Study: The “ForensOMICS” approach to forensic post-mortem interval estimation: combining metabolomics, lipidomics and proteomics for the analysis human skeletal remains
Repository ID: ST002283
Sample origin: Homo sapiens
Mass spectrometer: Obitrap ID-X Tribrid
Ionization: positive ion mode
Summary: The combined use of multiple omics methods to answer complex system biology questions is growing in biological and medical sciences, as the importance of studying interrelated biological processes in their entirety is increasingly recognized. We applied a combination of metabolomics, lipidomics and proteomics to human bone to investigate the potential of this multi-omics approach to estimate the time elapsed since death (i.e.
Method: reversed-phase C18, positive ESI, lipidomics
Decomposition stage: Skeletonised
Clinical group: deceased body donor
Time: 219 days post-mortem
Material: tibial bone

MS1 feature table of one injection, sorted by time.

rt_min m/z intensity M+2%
8.29 801.0607 2.0e5 -
8.29 990.7057 2.0e5 -
8.29 525.0427 1.9e5 -
8.29 739.5365 1.9e5 -
8.29 950.7228 1.9e5 -
8.29 790.6899 1.8e5 -
8.29 485.3554 1.8e5 -
8.29 734.6068 1.7e5 -
8.29 695.1465 1.7e5 -
8.30 380.3373 6.2e5 -
8.30 364.3421 4.8e5 -
8.30 519.3764 4.4e5 -
8.30 612.7599 2.8e5 -
8.30 713.0088 2.8e5 -
8.30 509.6983 2.7e5 -
8.30 788.6733 2.6e5 -
8.30 409.3718 2.3e5 -
8.30 470.8518 2.2e5 -
8.30 532.5290 2.0e5 -
8.30 784.6289 1.9e5 -
8.30 492.8650 1.9e5 -
8.30 630.4747 1.7e5 -
8.30 568.4411 1.7e5 -
8.30 1082.8026 1.7e5 -
8.31 554.5499 4.6e5 -
8.31 483.8781 4.2e5 -
8.31 392.3375 3.1e5 -
8.31 989.6768 2.1e5 -
8.31 888.6114 2.0e5 -
8.31 872.6741 1.7e5 -
8.31 740.6394 1.6e5 -
8.32 588.5318 3.0e5 -
8.32 548.5388 2.5e5 -
8.33 576.5514 3.2e5 -
8.34 469.3607 4.8e5 -
8.34 666.1304 3.2e5 -
8.34 596.5606 2.8e5 -
8.34 504.3670 2.4e5 -
8.34 892.6549 2.4e5 -
8.34 519.7110 2.1e5 -
